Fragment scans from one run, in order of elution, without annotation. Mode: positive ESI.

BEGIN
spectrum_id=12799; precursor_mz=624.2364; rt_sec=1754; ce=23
mass & Rel. Int. \\
130.8649 & 82 \\
167.9970 & 81 \\
168.9654 & 80 \\
228.9689 & 100 \\
288.7924 & 77 \\
331.7719 & 75 \\
445.2612 & 79 \\
END

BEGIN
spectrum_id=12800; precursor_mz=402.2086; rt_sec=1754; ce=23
mass & Rel. Int. \\
118.1599 & 80 \\
122.8678 & 85 \\
169.8490 & 90 \\
196.8205 & 82 \\
206.0373 & 93 \\
279.0053 & 97 \\
317.9879 & 100 \\
END

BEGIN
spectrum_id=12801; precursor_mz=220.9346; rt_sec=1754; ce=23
mass & Rel. Int. \\
63.0757 & 41 \\
75.0471 & 36 \\
81.0515 & 36 \\
86.8923 & 39 \\
90.9767 & 100 \\
168.0033 & 41 \\
202.0894 & 79 \\
END

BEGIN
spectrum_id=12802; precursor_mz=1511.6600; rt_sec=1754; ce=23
mass & Rel. Int. \\
165.5647 & 47 \\
193.8588 & 57 \\
202.0891 & 100 \\
221.1753 & 49 \\
330.6337 & 56 \\
457.8412 & 55 \\
576.5984 & 77 \\
785.2040 & 54 \\
806.5288 & 56 \\
1021.2198 & 56 \\
1037.8009 & 57 \\
1155.5930 & 54 \\
END

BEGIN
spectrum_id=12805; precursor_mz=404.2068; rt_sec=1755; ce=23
mass & Rel. Int. \\
55.3878 & 69 \\
57.6142 & 62 \\
59.0014 & 73 \\
80.8011 & 66 \\
90.4492 & 71 \\
95.2142 & 67 \\
100.6480 & 65 \\
119.3697 & 78 \\
127.6120 & 77 \\
128.3880 & 80 \\
140.1814 & 84 \\
201.3668 & 75 \\
228.9632 & 100 \\
END

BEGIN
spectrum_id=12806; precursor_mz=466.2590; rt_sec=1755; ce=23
mass & Rel. Int. \\
79.7465 & 98 \\
100.3975 & 89 \\
120.1651 & 98 \\
139.3552 & 100 \\
140.3320 & 94 \\
181.2581 & 96 \\
242.3373 & 90 \\
249.4474 & 90 \\
324.3702 & 98 \\
END

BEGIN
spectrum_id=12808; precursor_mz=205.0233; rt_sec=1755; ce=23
mass & Rel. Int. \\
53.9814 & 8 \\
61.9967 & 9 \\
69.0642 & 8 \\
202.8544 & 7 \\
205.0234 & 100 \\
END

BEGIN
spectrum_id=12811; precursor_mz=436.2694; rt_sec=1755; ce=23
mass & Rel. Int. \\
52.0225 & 86 \\
60.9908 & 89 \\
72.9584 & 97 \\
177.8938 & 84 \\
203.1154 & 92 \\
278.0549 & 87 \\
348.0066 & 100 \\
END

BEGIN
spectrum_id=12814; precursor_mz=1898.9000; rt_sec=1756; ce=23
mass & Rel. Int. \\
167.9184 & 46 \\
170.3404 & 51 \\
183.1214 & 45 \\
202.0893 & 100 \\
225.2000 & 48 \\
526.9125 & 48 \\
580.1926 & 55 \\
651.6541 & 55 \\
1070.0413 & 55 \\
1185.3234 & 57 \\
END

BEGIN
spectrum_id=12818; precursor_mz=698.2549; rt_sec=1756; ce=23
mass & Rel. Int. \\
95.9393 & 46 \\
136.1084 & 49 \\
159.8699 & 56 \\
202.0894 & 100 \\
239.0951 & 81 \\
323.6699 & 49 \\
363.7104 & 48 \\
END

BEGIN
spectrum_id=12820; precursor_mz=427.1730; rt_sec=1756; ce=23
mass & Rel. Int. \\
237.2989 & 22 \\
241.1285 & 22 \\
269.0015 & 23 \\
348.8568 & 19 \\
427.1718 & 100 \\
END

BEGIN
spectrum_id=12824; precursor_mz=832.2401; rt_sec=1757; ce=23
mass & Rel. Int. \\
202.0893 & 13 \\
221.0842 & 14 \\
239.0956 & 14 \\
272.7003 & 7 \\
281.0526 & 13 \\
299.0607 & 19 \\
310.8523 & 8 \\
355.0702 & 100 \\
369.0956 & 8 \\
415.0336 & 10 \\
452.9571 & 7 \\
479.0649 & 8 \\
492.7879 & 11 \\
643.0974 & 9 \\
END

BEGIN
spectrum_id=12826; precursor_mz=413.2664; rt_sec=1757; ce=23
mass & Rel. Int. \\
151.1636 & 18 \\
202.0893 & 30 \\
206.8795 & 15 \\
221.1886 & 14 \\
275.7863 & 13 \\
413.2661 & 100 \\
END

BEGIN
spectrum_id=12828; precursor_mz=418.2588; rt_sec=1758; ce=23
mass & Rel. Int. \\
54.9439 & 61 \\
102.0718 & 60 \\
145.8199 & 63 \\
150.1692 & 62 \\
157.1773 & 60 \\
228.9646 & 100 \\
252.1431 & 71 \\
357.1482 & 73 \\
358.3407 & 82 \\
END

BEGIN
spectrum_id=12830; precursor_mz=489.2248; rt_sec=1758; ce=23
mass & Rel. Int. \\
53.9611 & 6 \\
75.0424 & 6 \\
281.9926 & 6 \\
451.7391 & 5 \\
460.9385 & 5 \\
489.2253 & 100 \\
END

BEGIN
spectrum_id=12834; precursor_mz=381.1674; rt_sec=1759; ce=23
mass & Rel. Int. \\
77.9458 & 7 \\
105.0457 & 6 \\
118.9988 & 7 \\
163.0034 & 5 \\
219.8498 & 7 \\
263.7575 & 6 \\
273.9996 & 5 \\
284.3421 & 6 \\
288.1499 & 6 \\
354.2154 & 6 \\
381.1672 & 100 \\
END

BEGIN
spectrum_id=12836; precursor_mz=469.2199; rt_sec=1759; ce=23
mass & Rel. Int. \\
202.0660 & 43 \\
421.9111 & 22 \\
469.2202 & 100 \\
END

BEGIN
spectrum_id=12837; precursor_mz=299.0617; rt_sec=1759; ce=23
mass & Rel. Int. \\
75.0893 & 62 \\
87.8638 & 65 \\
202.0892 & 100 \\
212.1838 & 66 \\
232.2633 & 69 \\
END

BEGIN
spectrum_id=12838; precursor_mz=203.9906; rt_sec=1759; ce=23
mass & Rel. Int. \\
50.0216 & 13 \\
88.9785 & 15 \\
156.0396 & 14 \\
203.9904 & 100 \\
END

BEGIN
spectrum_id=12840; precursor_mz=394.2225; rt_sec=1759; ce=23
mass & Rel. Int. \\
237.9318 & 100 \\
258.9518 & 91 \\
269.1156 & 87 \\
END

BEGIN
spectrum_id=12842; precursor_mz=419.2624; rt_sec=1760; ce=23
mass & Rel. Int. \\
56.0345 & 90 \\
87.9190 & 93 \\
126.1115 & 100 \\
192.1913 & 95 \\
258.9597 & 93 \\
END

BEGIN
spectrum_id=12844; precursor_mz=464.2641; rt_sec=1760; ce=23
mass & Rel. Int. \\
72.9640 & 40 \\
73.0220 & 40 \\
136.1310 & 40 \\
202.0893 & 100 \\
228.9616 & 44 \\
307.8873 & 54 \\
END

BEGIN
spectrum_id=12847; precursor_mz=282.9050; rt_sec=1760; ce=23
mass & Rel. Int. \\
53.9752 & 45 \\
73.9836 & 46 \\
202.0894 & 100 \\
211.2224 & 58 \\
231.0294 & 51 \\
242.2970 & 50 \\
END

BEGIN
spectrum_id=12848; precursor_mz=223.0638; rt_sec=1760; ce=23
mass & Rel. Int. \\
50.0409 & 15 \\
51.3689 & 13 \\
71.2859 & 16 \\
86.0570 & 16 \\
88.6465 & 14 \\
98.1648 & 15 \\
109.7918 & 14 \\
122.2567 & 16 \\
221.4459 & 15 \\
223.0638 & 100 \\
END

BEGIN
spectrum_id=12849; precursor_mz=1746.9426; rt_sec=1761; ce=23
mass & Rel. Int. \\
169.8102 & 30 \\
202.0892 & 54 \\
211.8725 & 31 \\
228.9604 & 100 \\
423.8850 & 33 \\
766.3765 & 32 \\
1560.8291 & 36 \\
END

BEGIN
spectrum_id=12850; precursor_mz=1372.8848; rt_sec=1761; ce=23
mass & Rel. Int. \\
144.6182 & 48 \\
202.0892 & 100 \\
211.3028 & 48 \\
579.0259 & 55 \\
1142.4436 & 59 \\
END

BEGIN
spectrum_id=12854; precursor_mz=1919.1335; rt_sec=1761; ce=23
mass & Rel. Int. \\
202.0659 & 79 \\
202.0894 & 61 \\
228.9578 & 66 \\
228.9729 & 100 \\
247.1489 & 44 \\
272.8350 & 32 \\
298.5090 & 36 \\
354.8358 & 31 \\
362.5510 & 33 \\
462.1600 & 34 \\
620.4742 & 35 \\
END

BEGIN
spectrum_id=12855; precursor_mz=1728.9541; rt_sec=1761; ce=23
mass & Rel. Int. \\
151.5993 & 53 \\
202.0892 & 100 \\
368.2887 & 51 \\
652.9486 & 55 \\
726.6841 & 58 \\
819.8923 & 54 \\
1131.3805 & 51 \\
1179.4644 & 58 \\
1490.9346 & 60 \\
END

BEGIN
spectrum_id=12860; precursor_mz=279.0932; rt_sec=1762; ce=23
mass & Rel. Int. \\
53.0534 & 5 \\
60.8983 & 5 \\
82.0686 & 5 \\
228.9594 & 5 \\
228.9729 & 6 \\
279.0933 & 100 \\
END

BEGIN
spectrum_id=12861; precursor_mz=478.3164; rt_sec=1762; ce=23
mass & Rel. Int. \\
90.5025 & 85 \\
108.5773 & 87 \\
128.2154 & 82 \\
174.6775 & 85 \\
350.2811 & 100 \\
401.9084 & 84 \\
END

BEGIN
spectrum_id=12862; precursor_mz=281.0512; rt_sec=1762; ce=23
mass & Rel. Int. \\
120.9102 & 34 \\
125.9201 & 34 \\
145.1034 & 34 \\
170.0712 & 31 \\
202.0894 & 60 \\
269.7038 & 37 \\
281.0509 & 100 \\
END

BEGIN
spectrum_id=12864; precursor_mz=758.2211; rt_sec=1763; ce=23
mass & Rel. Int. \\
149.0450 & 13 \\
167.0557 & 10 \\
221.0852 & 15 \\
225.0428 & 11 \\
239.0951 & 17 \\
281.0504 & 40 \\
295.1039 & 9 \\
299.0615 & 100 \\
341.0177 & 8 \\
355.0700 & 44 \\
359.0281 & 39 \\
415.0367 & 49 \\
429.0884 & 63 \\
503.1070 & 57 \\
END

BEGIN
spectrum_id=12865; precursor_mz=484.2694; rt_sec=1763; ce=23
mass & Rel. Int. \\
54.4907 & 46 \\
72.7677 & 52 \\
76.0131 & 51 \\
99.2343 & 42 \\
112.8790 & 46 \\
190.5856 & 44 \\
484.2745 & 100 \\
END

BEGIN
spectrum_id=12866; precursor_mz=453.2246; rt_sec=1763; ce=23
mass & Rel. Int. \\
169.0120 & 29 \\
271.7755 & 29 \\
281.7437 & 26 \\
313.7549 & 27 \\
453.2241 & 100 \\
END

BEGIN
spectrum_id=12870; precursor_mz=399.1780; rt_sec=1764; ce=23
mass & Rel. Int. \\
51.0042 & 2 \\
53.9620 & 2 \\
101.1049 & 2 \\
105.8476 & 2 \\
228.9677 & 2 \\
239.7917 & 2 \\
329.1277 & 2 \\
387.0384 & 2 \\
399.1776 & 100 \\
END

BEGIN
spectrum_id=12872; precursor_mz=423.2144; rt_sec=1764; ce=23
mass & Rel. Int. \\
55.9090 & 5 \\
63.0534 & 5 \\
80.9544 & 5 \\
137.9849 & 6 \\
137.9924 & 5 \\
181.0935 & 6 \\
182.8240 & 6 \\
202.0893 & 9 \\
228.9659 & 13 \\
364.4057 & 6 \\
399.9982 & 7 \\
420.0398 & 5 \\
423.2135 & 100 \\
END

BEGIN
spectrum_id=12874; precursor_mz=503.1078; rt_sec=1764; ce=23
mass & Rel. Int. \\
65.0101 & 19 \\
149.0447 & 19 \\
202.0778 & 100 \\
212.0145 & 19 \\
246.8978 & 22 \\
281.0499 & 34 \\
292.2405 & 18 \\
299.0614 & 56 \\
380.1108 & 20 \\
409.7953 & 18 \\
415.0339 & 47 \\
503.1062 & 24 \\
END

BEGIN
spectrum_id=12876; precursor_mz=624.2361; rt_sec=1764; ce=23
mass & Rel. Int. \\
75.8827 & 19 \\
124.1351 & 16 \\
138.9188 & 18 \\
202.0775 & 100 \\
582.3730 & 18 \\
617.4420 & 16 \\
END

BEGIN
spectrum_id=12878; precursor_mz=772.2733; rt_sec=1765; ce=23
mass & Rel. Int. \\
80.9479 & 24 \\
143.9454 & 19 \\
202.0780 & 100 \\
215.2063 & 24 \\
228.9685 & 26 \\
239.0951 & 19 \\
333.1873 & 18 \\
496.6695 & 23 \\
END

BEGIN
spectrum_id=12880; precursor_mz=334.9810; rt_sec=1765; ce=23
mass & Rel. Int. \\
76.8887 & 18 \\
136.1083 & 19 \\
160.1455 & 19 \\
202.0776 & 100 \\
205.0227 & 24 \\
217.8792 & 20 \\
241.9748 & 18 \\
293.3106 & 20 \\
END

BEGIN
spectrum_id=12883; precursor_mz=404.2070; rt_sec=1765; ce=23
mass & Rel. Int. \\
52.0534 & 21 \\
73.9220 & 27 \\
202.0780 & 100 \\
228.9684 & 23 \\
265.2899 & 22 \\
290.9522 & 26 \\
347.1543 & 21 \\
END

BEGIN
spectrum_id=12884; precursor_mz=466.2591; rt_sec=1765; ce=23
mass & Rel. Int. \\
68.0156 & 17 \\
82.0266 & 15 \\
150.0784 & 18 \\
180.9328 & 19 \\
202.0778 & 100 \\
216.1139 & 17 \\
264.2822 & 18 \\
269.9480 & 16 \\
302.9500 & 20 \\
END

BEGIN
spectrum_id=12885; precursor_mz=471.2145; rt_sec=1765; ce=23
mass & Rel. Int. \\
72.0199 & 15 \\
79.9527 & 14 \\
124.1179 & 13 \\
136.9231 & 13 \\
159.1753 & 15 \\
192.0638 & 16 \\
202.0781 & 100 \\
216.2478 & 15 \\
228.9594 & 48 \\
231.0751 & 14 \\
346.7344 & 14 \\
450.9445 & 16 \\
471.2146 & 63 \\
END

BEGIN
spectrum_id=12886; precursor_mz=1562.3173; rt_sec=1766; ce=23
mass & Rel. Int. \\
152.3891 & 23 \\
202.0780 & 100 \\
208.7308 & 19 \\
224.0108 & 18 \\
240.7354 & 19 \\
240.7515 & 21 \\
274.4796 & 18 \\
421.8946 & 22 \\
453.7573 & 18 \\
543.4959 & 19 \\
642.3270 & 22 \\
967.6854 & 20 \\
1285.3195 & 21 \\
END

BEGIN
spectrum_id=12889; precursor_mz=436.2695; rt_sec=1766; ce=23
mass & Rel. Int. \\
95.8897 & 21 \\
97.0918 & 22 \\
202.0780 & 100 \\
203.0805 & 31 \\
END

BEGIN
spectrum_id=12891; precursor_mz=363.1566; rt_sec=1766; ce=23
mass & Rel. Int. \\
87.8840 & 12 \\
87.9825 & 12 \\
125.9212 & 13 \\
202.0778 & 71 \\
203.0817 & 12 \\
233.0552 & 13 \\
238.2360 & 12 \\
363.1566 & 100 \\
END

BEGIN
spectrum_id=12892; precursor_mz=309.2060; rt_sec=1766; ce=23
mass & Rel. Int. \\
58.0197 & 21 \\
116.9276 & 17 \\
131.9878 & 20 \\
202.0781 & 100 \\
279.9344 & 20 \\
END

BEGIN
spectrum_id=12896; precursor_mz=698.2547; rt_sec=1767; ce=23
mass & Rel. Int. \\
86.9916 & 53 \\
142.0828 & 55 \\
228.9679 & 100 \\
271.0126 & 65 \\
274.7716 & 54 \\
315.2274 & 52 \\
374.0675 & 56 \\
530.0067 & 63 \\
547.2516 & 65 \\
606.5547 & 53 \\
633.6931 & 59 \\
END

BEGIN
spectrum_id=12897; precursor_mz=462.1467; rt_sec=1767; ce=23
mass & Rel. Int. \\
55.9045 & 63 \\
157.7993 & 72 \\
189.8110 & 62 \\
228.9652 & 100 \\
237.8530 & 65 \\
END

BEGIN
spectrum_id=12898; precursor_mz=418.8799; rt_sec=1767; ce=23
mass & Rel. Int. \\
66.9099 & 92 \\
74.3288 & 85 \\
101.7161 & 85 \\
104.2430 & 85 \\
135.1930 & 80 \\
216.5822 & 93 \\
240.0012 & 88 \\
244.9810 & 90 \\
401.6062 & 100 \\
END

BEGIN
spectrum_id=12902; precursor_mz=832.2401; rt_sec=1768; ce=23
mass & Rel. Int. \\
91.9409 & 9 \\
107.9665 & 9 \\
117.9505 & 9 \\
207.9906 & 9 \\
221.0846 & 18 \\
239.0949 & 11 \\
281.0502 & 13 \\
299.0622 & 21 \\
355.0699 & 100 \\
415.0387 & 19 \\
429.0876 & 13 \\
END

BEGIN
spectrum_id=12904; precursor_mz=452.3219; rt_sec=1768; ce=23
mass & Rel. Int. \\
54.9933 & 80 \\
125.0225 & 77 \\
197.8316 & 86 \\
228.9705 & 86 \\
336.3130 & 86 \\
361.1620 & 100 \\
436.7617 & 84 \\
END

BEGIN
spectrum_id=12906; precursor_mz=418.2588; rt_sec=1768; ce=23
mass & Rel. Int. \\
53.1841 & 89 \\
55.5689 & 97 \\
88.2482 & 88 \\
97.7858 & 79 \\
103.4220 & 100 \\
119.5955 & 77 \\
137.5003 & 88 \\
228.9602 & 88 \\
228.9729 & 90 \\
END

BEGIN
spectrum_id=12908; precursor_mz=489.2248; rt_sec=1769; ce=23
mass & Rel. Int. \\
137.0268 & 5 \\
172.0954 & 5 \\
228.9637 & 7 \\
310.9364 & 6 \\
347.0223 & 5 \\
349.2098 & 5 \\
489.2253 & 100 \\
END

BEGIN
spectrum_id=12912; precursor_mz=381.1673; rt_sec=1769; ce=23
mass & Rel. Int. \\
59.0076 & 6 \\
63.0673 & 6 \\
91.0222 & 6 \\
94.1006 & 6 \\
170.9907 & 6 \\
202.0894 & 9 \\
228.9677 & 7 \\
251.7720 & 5 \\
358.9764 & 7 \\
381.1672 & 100 \\
END

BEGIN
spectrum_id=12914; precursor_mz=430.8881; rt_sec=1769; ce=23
mass & Rel. Int. \\
202.0886 & 61 \\
360.0283 & 100 \\
379.2405 & 59 \\
413.0713 & 63 \\
END

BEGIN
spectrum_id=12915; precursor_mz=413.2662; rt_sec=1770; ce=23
mass & Rel. Int. \\
92.9639 & 11 \\
154.0186 & 9 \\
228.9620 & 11 \\
245.9398 & 12 \\
393.3926 & 11 \\
413.2659 & 100 \\
END

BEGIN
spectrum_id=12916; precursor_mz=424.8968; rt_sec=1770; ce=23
mass & Rel. Int. \\
60.0582 & 78 \\
81.9157 & 69 \\
85.9236 & 77 \\
97.1008 & 66 \\
114.0722 & 70 \\
215.8549 & 66 \\
228.9715 & 100 \\
288.2216 & 79 \\
346.8891 & 81 \\
END

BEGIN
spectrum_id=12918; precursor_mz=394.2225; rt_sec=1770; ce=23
mass & Rel. Int. \\
78.9439 & 38 \\
85.8816 & 40 \\
92.0713 & 33 \\
137.8657 & 35 \\
203.0850 & 100 \\
277.0399 & 41 \\
END

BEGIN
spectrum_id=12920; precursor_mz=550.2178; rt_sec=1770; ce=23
mass & Rel. Int. \\
228.9663 & 100 \\
229.7872 & 81 \\
256.2933 & 71 \\
260.8108 & 71 \\
279.0710 & 83 \\
446.4875 & 83 \\
511.4762 & 82 \\
525.3834 & 82 \\
END

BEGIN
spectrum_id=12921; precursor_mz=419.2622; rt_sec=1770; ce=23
mass & Rel. Int. \\
88.9783 & 83 \\
113.9011 & 84 \\
132.0624 & 98 \\
156.9127 & 76 \\
169.1174 & 76 \\
228.9683 & 99 \\
347.4020 & 82 \\
404.4783 & 100 \\
END

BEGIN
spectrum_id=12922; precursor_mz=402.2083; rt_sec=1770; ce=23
mass & Rel. Int. \\
58.0013 & 52 \\
169.1200 & 63 \\
198.0815 & 52 \\
202.0895 & 100 \\
205.7914 & 45 \\
218.8855 & 55 \\
END

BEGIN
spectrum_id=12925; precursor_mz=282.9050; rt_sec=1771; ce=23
mass & Rel. Int. \\
58.7270 & 79 \\
70.3027 & 79 \\
70.6160 & 80 \\
75.3950 & 80 \\
77.6834 & 100 \\
128.9637 & 79 \\
138.4152 & 97 \\
162.5298 & 82 \\
245.6857 & 100 \\
END

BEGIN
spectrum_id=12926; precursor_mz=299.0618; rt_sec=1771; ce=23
mass & Rel. Int. \\
69.0077 & 25 \\
85.9895 & 17 \\
140.8590 & 20 \\
162.1785 & 20 \\
196.7749 & 22 \\
202.0895 & 40 \\
225.1273 & 30 \\
228.9659 & 100 \\
295.1306 & 23 \\
END

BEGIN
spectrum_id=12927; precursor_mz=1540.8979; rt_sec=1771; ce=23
mass & Rel. Int. \\
151.2050 & 31 \\
202.0893 & 51 \\
228.9666 & 100 \\
269.0150 & 31 \\
465.8600 & 33 \\
473.8873 & 49 \\
646.6611 & 35 \\
1291.9067 & 39 \\
END

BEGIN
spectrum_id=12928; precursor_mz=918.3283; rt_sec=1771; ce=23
mass & Rel. Int. \\
158.1830 & 74 \\
374.9335 & 100 \\
440.5211 & 72 \\
468.0250 & 71 \\
500.0105 & 74 \\
580.0391 & 73 \\
612.8789 & 80 \\
END

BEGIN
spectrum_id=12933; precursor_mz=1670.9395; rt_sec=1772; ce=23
mass & Rel. Int. \\
159.1225 & 84 \\
236.9048 & 87 \\
481.5492 & 100 \\
604.7289 & 89 \\
744.3566 & 91 \\
802.2610 & 96 \\
895.5052 & 91 \\
END

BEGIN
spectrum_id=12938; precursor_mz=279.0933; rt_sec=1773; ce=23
mass & Rel. Int. \\
50.9141 & 6 \\
85.9106 & 6 \\
89.0034 & 7 \\
173.9768 & 5 \\
228.9559 & 12 \\
228.9717 & 23 \\
269.1588 & 7 \\
279.0931 & 100 \\
END

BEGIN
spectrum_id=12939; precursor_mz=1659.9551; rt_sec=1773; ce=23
mass & Rel. Int. \\
154.5914 & 28 \\
163.5556 & 28 \\
167.9324 & 28 \\
228.9611 & 100 \\
330.8205 & 28 \\
350.5102 & 27 \\
452.1599 & 28 \\
689.9121 & 29 \\
1028.4509 & 29 \\
1267.5483 & 29 \\
1302.9456 & 30 \\
END

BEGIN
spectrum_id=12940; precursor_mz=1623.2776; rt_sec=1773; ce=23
mass & Rel. Int. \\
166.6268 & 92 \\
248.5134 & 82 \\
534.9325 & 90 \\
566.7791 & 86 \\
1195.2499 & 100 \\
END

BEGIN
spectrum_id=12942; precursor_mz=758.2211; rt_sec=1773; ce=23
mass & Rel. Int. \\
149.0448 & 8 \\
221.0848 & 11 \\
239.0951 & 15 \\
281.0508 & 33 \\
295.1038 & 8 \\
299.0616 & 100 \\
299.0818 & 8 \\
341.0196 & 10 \\
355.0694 & 48 \\
359.0285 & 33 \\
415.0363 & 45 \\
429.0880 & 66 \\
503.1071 & 61 \\
758.2228 & 8 \\
END

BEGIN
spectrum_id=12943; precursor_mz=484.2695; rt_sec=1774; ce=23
mass & Rel. Int. \\
53.6648 & 37 \\
80.7004 & 36 \\
99.2469 & 44 \\
102.7974 & 38 \\
180.4686 & 38 \\
222.9998 & 39 \\
228.9643 & 59 \\
484.2748 & 100 \\
END

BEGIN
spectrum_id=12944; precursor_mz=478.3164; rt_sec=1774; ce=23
mass & Rel. Int. \\
154.1788 & 88 \\
181.9904 & 100 \\
295.8238 & 86 \\
341.1696 & 85 \\
399.4817 & 87 \\
455.6794 & 81 \\
455.7312 & 80 \\
END

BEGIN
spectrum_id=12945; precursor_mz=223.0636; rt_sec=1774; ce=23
mass & Rel. Int. \\
62.9216 & 17 \\
81.0246 & 19 \\
149.1284 & 18 \\
202.0895 & 33 \\
223.0637 & 100 \\
END

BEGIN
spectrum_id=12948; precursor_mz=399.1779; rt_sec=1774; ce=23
mass & Rel. Int. \\
55.9246 & 2 \\
72.0133 & 2 \\
102.8657 & 2 \\
202.0895 & 4 \\
325.2514 & 2 \\
394.9965 & 2 \\
399.1775 & 100 \\
END

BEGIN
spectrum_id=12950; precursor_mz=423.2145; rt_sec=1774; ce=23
mass & Rel. Int. \\
63.0736 & 5 \\
88.9647 & 7 \\
111.9611 & 6 \\
325.8548 & 6 \\
415.1940 & 7 \\
423.2139 & 100 \\
END

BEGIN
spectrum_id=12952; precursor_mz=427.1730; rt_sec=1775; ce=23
mass & Rel. Int. \\
81.0463 & 23 \\
86.8695 & 20 \\
103.9132 & 22 \\
172.2066 & 20 \\
327.2076 & 21 \\
427.1720 & 100 \\
END

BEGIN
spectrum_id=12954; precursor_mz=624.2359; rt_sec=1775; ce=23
mass & Rel. Int. \\
88.9783 & 62 \\
88.9903 & 58 \\
115.9736 & 52 \\
202.0894 & 100 \\
275.2531 & 58 \\
455.3271 & 58 \\
END

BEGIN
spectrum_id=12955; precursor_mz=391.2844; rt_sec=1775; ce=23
mass & Rel. Int. \\
61.9172 & 100 \\
62.0689 & 82 \\
91.9463 & 81 \\
113.8469 & 96 \\
117.9143 & 86 \\
117.9201 & 91 \\
215.2635 & 78 \\
274.8374 & 92 \\
END

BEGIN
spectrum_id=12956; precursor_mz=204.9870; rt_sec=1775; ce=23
mass & Rel. Int. \\
88.9784 & 12 \\
107.8513 & 9 \\
204.9870 & 100 \\
END

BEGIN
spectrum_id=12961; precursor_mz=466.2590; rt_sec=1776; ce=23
mass & Rel. Int. \\
55.0300 & 83 \\
68.0437 & 81 \\
83.0328 & 96 \\
96.9333 & 76 \\
282.1019 & 92 \\
406.6873 & 98 \\
422.2220 & 100 \\
END

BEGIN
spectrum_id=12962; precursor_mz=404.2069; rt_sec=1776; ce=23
mass & Rel. Int. \\
88.9781 & 21 \\
108.0468 & 15 \\
228.9662 & 100 \\
308.1277 & 20 \\
END

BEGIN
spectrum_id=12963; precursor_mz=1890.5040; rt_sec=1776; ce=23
mass & Rel. Int. \\
194.2192 & 21 \\
200.1721 & 22 \\
222.3108 & 22 \\
228.9608 & 100 \\
228.9764 & 40 \\
520.2391 & 26 \\
573.2994 & 23 \\
783.1998 & 28 \\
1025.3291 & 25 \\
1115.8699 & 23 \\
1472.3292 & 25 \\
1550.0802 & 26 \\
1752.9965 & 26 \\
1845.1960 & 27 \\
END

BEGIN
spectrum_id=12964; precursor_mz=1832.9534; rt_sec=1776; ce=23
mass & Rel. Int. \\
220.8122 & 77 \\
319.9990 & 76 \\
396.6026 & 98 \\
857.4746 & 77 \\
1310.1641 & 100 \\
1322.4041 & 95 \\
1630.7230 & 86 \\
1672.0114 & 93 \\
END

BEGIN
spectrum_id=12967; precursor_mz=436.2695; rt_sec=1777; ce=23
mass & Rel. Int. \\
56.0200 & 44 \\
65.0546 & 45 \\
93.8797 & 38 \\
125.0687 & 40 \\
179.0213 & 43 \\
202.0659 & 100 \\
208.9372 & 45 \\
END

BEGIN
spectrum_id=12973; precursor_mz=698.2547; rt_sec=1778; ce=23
mass & Rel. Int. \\
80.9478 & 100 \\
163.8427 & 90 \\
202.8817 & 88 \\
219.1937 & 86 \\
316.1867 & 88 \\
END

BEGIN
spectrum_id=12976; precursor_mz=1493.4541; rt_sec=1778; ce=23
mass & Rel. Int. \\
243.0140 & 84 \\
369.4541 & 92 \\
438.8104 & 94 \\
514.5154 & 100 \\
613.2397 & 95 \\
628.0400 & 92 \\
1235.9694 & 82 \\
1340.4165 & 92 \\
END

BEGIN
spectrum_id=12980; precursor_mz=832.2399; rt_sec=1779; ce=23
mass & Rel. Int. \\
93.9123 & 10 \\
107.9668 & 11 \\
221.0841 & 12 \\
228.9621 & 8 \\
239.0946 & 10 \\
253.7194 & 8 \\
281.0516 & 13 \\
285.0103 & 11 \\
290.3384 & 8 \\
299.0620 & 28 \\
355.0695 & 100 \\
429.0897 & 16 \\
437.3036 & 9 \\
489.0537 & 10 \\
END

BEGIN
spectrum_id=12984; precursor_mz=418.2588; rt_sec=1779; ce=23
mass & Rel. Int. \\
84.8711 & 86 \\
104.0542 & 79 \\
228.9635 & 100 \\
307.8406 & 74 \\
END

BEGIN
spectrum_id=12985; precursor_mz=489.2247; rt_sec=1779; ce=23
mass & Rel. Int. \\
129.8716 & 5 \\
184.2155 & 5 \\
199.9915 & 5 \\
202.0895 & 11 \\
228.9647 & 9 \\
314.1796 & 5 \\
346.3754 & 5 \\
420.4991 & 5 \\
448.9344 & 5 \\
489.2253 & 100 \\
END

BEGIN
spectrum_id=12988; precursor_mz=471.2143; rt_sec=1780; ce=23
mass & Rel. Int. \\
82.0225 & 14 \\
116.0466 & 14 \\
138.8562 & 17 \\
164.9947 & 16 \\
202.0777 & 100 \\
204.2523 & 17 \\
471.2136 & 100 \\
END

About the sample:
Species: Homo sapiens
Instrument: Thermo Orbitrap Exploris 240
Preparation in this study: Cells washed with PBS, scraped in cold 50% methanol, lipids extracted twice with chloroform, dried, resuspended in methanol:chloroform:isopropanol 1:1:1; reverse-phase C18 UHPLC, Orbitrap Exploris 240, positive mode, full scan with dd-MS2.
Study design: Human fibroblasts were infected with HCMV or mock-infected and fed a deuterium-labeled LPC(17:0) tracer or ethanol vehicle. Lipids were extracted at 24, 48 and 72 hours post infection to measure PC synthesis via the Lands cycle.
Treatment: HCMV infection (TB40/E-GFP)
Material: cultured fibroblast cells
Time: 24 hours post infection
Strain: HFF-hTERT fibroblasts
Data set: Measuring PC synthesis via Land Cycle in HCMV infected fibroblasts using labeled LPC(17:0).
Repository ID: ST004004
